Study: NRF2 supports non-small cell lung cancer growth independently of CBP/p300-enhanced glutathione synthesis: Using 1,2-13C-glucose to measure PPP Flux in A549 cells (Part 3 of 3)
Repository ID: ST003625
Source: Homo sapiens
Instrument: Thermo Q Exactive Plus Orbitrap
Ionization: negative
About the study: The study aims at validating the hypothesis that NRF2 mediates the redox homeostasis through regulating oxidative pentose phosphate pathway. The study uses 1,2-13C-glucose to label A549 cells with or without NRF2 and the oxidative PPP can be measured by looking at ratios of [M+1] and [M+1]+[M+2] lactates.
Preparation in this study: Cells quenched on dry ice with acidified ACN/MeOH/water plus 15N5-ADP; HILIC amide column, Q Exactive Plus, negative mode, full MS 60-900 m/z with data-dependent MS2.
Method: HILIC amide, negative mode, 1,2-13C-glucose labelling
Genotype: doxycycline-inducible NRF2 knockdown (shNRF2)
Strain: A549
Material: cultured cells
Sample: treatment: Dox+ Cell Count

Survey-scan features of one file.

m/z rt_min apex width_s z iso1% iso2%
527.046 4.54 1.2e6 2 - - -
399.037 4.54 1.1e6 3 - - -
305.196 4.54 1.1e6 4 - - -
609.049 4.54 9.0e5 3 - - -
223.127 4.54 7.1e5 5 - - -
563.043 4.54 6.4e5 2 - - -
156.990 4.54 5.7e5 3 - - -
469.359 4.54 5.5e5 5 - - -
143.023 4.54 5.4e5 9 - - -
68.781 4.54 4.1e5 3 - - -
139.805 4.54 3.9e5 2 - - -
621.024 4.54 3.3e5 1 - - -
113.034 4.54 3.8e6 3 - - -
387.273 4.54 9.6e5 4 - - -
481.040 4.54 8.9e5 3 - - -
281.037 4.54 8.0e5 3 - - -
119.034 4.54 4.6e5 2 - - -
308.031 4.54 5.9e5 21 - - -
223.031 4.55 7.5e5 2 - - -
539.021 4.55 7.2e5 2 - - -
386.993 4.55 6.8e5 4 - - -
127.004 4.55 5.1e5 5 - - -
468.696 4.55 3.3e5 2 - - -
141.011 4.55 4.6e6 1 - - -
214.048 4.55 1.1e6 2 - - -
99.005 4.56 8.3e5 7 - - -
296.051 4.56 5.8e5 2 - - -
678.054 4.56 2.9e6 3 1 34 -
500.031 4.56 1.6e6 3 - - -
582.034 4.56 1.2e6 2 - - -
661.050 4.56 9.3e5 4 - - -
760.057 4.56 8.7e5 3 - - -
664.039 4.56 5.6e5 3 - - -
216.055 4.56 3.6e5 2 - - -
304.053 4.56 3.6e5 2 - - -
130.050 4.56 3.1e5 2 - - -
418.028 4.57 1.7e6 2 1 26 -
742.050 4.57 1.3e6 3 - - -
150.058 4.57 1.2e6 1 - - -
492.065 4.57 7.3e5 3 - - -
